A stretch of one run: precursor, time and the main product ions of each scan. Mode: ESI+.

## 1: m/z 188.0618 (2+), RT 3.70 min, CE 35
273.022/0.27 | 255.011/0.27 | 250.006/1.00 | 231.995/0.83 | 220.944/0.23 | 181.951/0.31 | 174.051/0.20 | 165.046/0.16 | 163.940/0.37 | 162.542/0.10 | 146.020/0.16 | 137.015/0.18 | 135.945/0.10 | 128.951/0.23 | 123.945/0.20 | 105.935/0.23 | 57.071/0.80 | 55.935/0.22

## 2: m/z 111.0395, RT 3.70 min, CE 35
106.015/0.02 | 106.004/0.03 | 105.004/0.40 | 101.026/0.03 | 100.025/0.26 | 97.010/0.33 | 96.010/0.14 | 93.070/0.03 | 88.005/0.33 | 87.005/1.00 | 86.993/0.21 | 83.050/0.04 | 82.014/0.05 | 79.018/0.04 | 78.000/0.09 | 69.071/0.03 | 68.983/0.09 | 55.055/0.05

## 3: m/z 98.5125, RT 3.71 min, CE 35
96.010/0.03 | 87.005/0.23 | 56.966/1.00

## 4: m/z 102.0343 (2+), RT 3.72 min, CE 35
120.024/0.11 | 97.029/0.05 | 97.008/0.73 | 90.526/0.04 | 88.024/0.85 | 79.018/1.00 | 78.998/0.15 | 76.516/0.25 | 74.061/0.06 | 70.013/0.15 | 67.511/0.42 | 60.987/0.08 | 60.958/0.21 | 59.061/0.04 | 59.050/0.04 | 58.505/0.09 | 56.966/0.98 | 55.055/0.08

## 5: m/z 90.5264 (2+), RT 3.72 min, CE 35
131.974/0.06 | 113.964/0.12 | 96.010/0.02 | 88.024/0.19 | 87.005/0.18 | 79.018/0.28 | 76.516/0.21 | 70.013/0.03 | 67.511/0.33 | 58.505/0.07 | 56.966/1.00

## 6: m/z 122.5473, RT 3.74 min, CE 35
118.035/0.43 | 113.122/0.02 | 100.025/1.00 | 99.003/0.02 | 95.049/0.02 | 94.066/0.07 | 82.014/0.15 | 79.055/0.02

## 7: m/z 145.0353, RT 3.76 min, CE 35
122.019/0.28 | 121.966/1.00 | 103.956/0.06 | 84.960/0.02 | 62.930/0.06

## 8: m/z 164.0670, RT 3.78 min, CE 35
145.065/0.03 | 141.051/0.04 | 140.972/0.02 | 139.982/0.10 | 123.040/0.06 | 122.019/0.04 | 118.035/0.50 | 116.967/0.03 | 107.086/0.03 | 105.034/0.08 | 100.025/1.00 | 84.960/0.03 | 82.014/0.18

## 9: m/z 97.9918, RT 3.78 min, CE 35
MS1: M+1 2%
56.966/1.00

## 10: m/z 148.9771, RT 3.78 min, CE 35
143.927/0.16 | 131.049/0.07 | 125.917/0.14 | 124.968/0.27 | 123.965/0.25 | 121.040/0.17 | 121.029/1.00 | 113.964/0.08 | 107.906/0.19 | 105.034/0.34 | 65.039/0.10 | 64.928/0.08 | 58.953/0.08 | 55.012/0.07

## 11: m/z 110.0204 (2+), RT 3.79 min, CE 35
131.974/0.14 | 128.020/0.05 | 123.014/0.11 | 118.035/0.11 | 113.964/0.21 | 105.004/0.34 | 100.025/0.27 | 98.513/0.04 | 96.010/0.19 | 87.005/1.00 | 86.993/0.21 | 86.007/0.08 | 82.014/0.06 | 81.070/0.08 | 77.999/0.04 | 68.983/0.08 | 67.055/0.13 | 64.997/0.03

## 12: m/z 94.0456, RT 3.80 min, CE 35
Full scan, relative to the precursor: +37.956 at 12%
80.035/0.27 | 71.030/1.00 | 62.024/0.03

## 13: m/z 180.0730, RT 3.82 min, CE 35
161.097/0.13 | 155.975/1.00 | 155.933/0.26 | 146.019/0.17 | 140.951/0.19 | 137.014/0.14 | 132.959/0.18 | 129.026/0.18 | 127.924/0.10 | 126.972/0.12 | 119.050/0.16 | 118.089/0.11 | 108.979/0.13 | 97.992/0.19 | 58.938/0.12 | 57.071/0.81 | 56.965/0.38

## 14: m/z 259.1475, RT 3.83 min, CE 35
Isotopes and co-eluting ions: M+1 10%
243.074/0.83 | 234.960/0.83 | 84.960/1.00 | 80.949/0.89 | 52.054/0.73

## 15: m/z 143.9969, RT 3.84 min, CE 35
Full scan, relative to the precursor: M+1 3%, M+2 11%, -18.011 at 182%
137.998/0.11 | 121.027/0.04 | 120.024/1.00 | 119.988/0.12 | 119.960/0.05 | 116.972/0.05 | 114.964/0.03 | 102.971/0.04 | 102.013/0.04 | 101.950/0.07 | 97.101/0.03 | 97.065/0.04 | 97.008/0.07 | 88.076/0.04 | 84.960/0.21 | 79.054/0.03 | 78.998/0.05

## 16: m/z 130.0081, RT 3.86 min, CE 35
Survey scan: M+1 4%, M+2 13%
130.009/0.05 | 125.003/0.02 | 120.024/0.31 | 102.013/0.03 | 97.008/1.00 | 88.969/0.02 | 88.953/0.09 | 78.998/0.15 | 55.935/0.04

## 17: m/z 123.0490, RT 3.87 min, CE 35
118.035/0.46 | 100.025/1.00 | 95.049/0.02 | 94.065/0.03 | 82.014/0.17 | 81.071/0.03

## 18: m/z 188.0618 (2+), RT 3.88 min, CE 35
273.021/0.18 | 255.012/0.21 | 250.006/1.00 | 231.995/0.90 | 220.944/0.21 | 213.985/0.11 | 181.951/0.25 | 174.051/0.17 | 165.046/0.13 | 163.940/0.38 | 146.961/0.08 | 146.019/0.16 | 137.015/0.08 | 128.951/0.19 | 123.946/0.14 | 105.935/0.26 | 57.071/0.67 | 55.935/0.19

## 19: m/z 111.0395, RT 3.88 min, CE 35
106.005/0.05 | 105.004/0.30 | 100.025/0.19 | 97.010/0.27 | 96.010/0.17 | 88.005/0.30 | 87.005/1.00 | 83.050/0.03 | 82.014/0.05 | 79.018/0.04 | 77.999/0.08 | 70.066/0.03 | 69.071/0.03 | 68.983/0.06 | 55.055/0.03

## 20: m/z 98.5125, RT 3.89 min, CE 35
96.010/0.03 | 87.005/0.18 | 56.966/1.00

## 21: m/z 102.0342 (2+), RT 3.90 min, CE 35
120.024/0.07 | 97.029/0.06 | 97.008/0.45 | 90.527/0.03 | 88.024/0.75 | 85.029/0.04 | 79.018/1.00 | 78.998/0.16 | 76.516/0.23 | 74.061/0.04 | 70.013/0.09 | 67.511/0.34 | 60.987/0.05 | 60.958/0.18 | 58.505/0.07 | 57.071/0.03 | 56.966/0.98 | 55.055/0.06

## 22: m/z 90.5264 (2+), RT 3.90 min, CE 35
131.974/0.05 | 113.964/0.11 | 96.010/0.02 | 88.024/0.20 | 87.005/0.15 | 85.521/0.03 | 79.019/0.30 | 76.516/0.22 | 72.938/0.02 | 70.013/0.04 | 67.511/0.31 | 58.505/0.08 | 56.966/1.00

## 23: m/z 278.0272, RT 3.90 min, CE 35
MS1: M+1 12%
268.016/0.04 | 250.006/1.00 | 248.891/0.04 | 247.154/0.02 | 235.170/0.04 | 231.995/0.90 | 230.881/0.07 | 213.985/0.07 | 203.012/0.02 | 129.052/0.05 | 77.919/0.02

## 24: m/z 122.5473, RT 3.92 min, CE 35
118.035/0.49 | 100.025/1.00 | 94.066/0.12 | 82.014/0.20 | 81.070/0.04 | 80.050/0.03 | 78.890/0.02 | 55.018/0.02

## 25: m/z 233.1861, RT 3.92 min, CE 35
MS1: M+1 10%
226.966/0.31 | 219.241/1.00 | 208.955/0.85 | 204.933/0.14 | 199.857/0.14 | 175.222/0.12 | 170.118/0.27 | 143.076/0.11 | 110.062/0.13 | 102.055/0.14 | 84.960/0.34 | 82.114/0.12 | 55.024/0.12

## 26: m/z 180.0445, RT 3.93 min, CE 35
174.044/0.16 | 155.975/1.00 | 155.933/0.18 | 146.962/0.18 | 146.020/0.20 | 137.964/0.17 | 134.090/0.12 | 129.026/0.17 | 128.951/0.13 | 120.053/0.14 | 114.949/0.19 | 102.949/0.14 | 97.992/0.30 | 63.963/0.10 | 57.071/0.61 | 56.966/0.49 | 50.986/0.10

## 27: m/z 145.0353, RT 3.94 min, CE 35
122.019/0.23 | 121.966/1.00 | 103.956/0.05 | 62.930/0.06

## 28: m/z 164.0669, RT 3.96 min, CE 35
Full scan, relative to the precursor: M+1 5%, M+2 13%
141.051/0.03 | 140.972/0.03 | 140.030/0.02 | 139.987/0.03 | 139.982/0.08 | 135.081/0.03 | 123.041/0.05 | 122.019/0.04 | 118.035/0.51 | 116.966/0.03 | 105.034/0.06 | 100.025/1.00 | 84.960/0.02 | 82.014/0.18

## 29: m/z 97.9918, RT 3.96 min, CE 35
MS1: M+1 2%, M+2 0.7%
56.966/1.00

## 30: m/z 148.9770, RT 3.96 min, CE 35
141.024/0.07 | 125.916/0.10 | 124.968/0.32 | 124.015/0.07 | 123.964/0.40 | 121.065/0.08 | 121.029/1.00 | 116.078/0.09 | 107.906/0.12 | 105.034/0.34 | 68.002/0.07

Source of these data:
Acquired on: Thermo Q Exactive HF hybrid Orbitrap
This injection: run type: pooled QC; material: Phytoplankton
Data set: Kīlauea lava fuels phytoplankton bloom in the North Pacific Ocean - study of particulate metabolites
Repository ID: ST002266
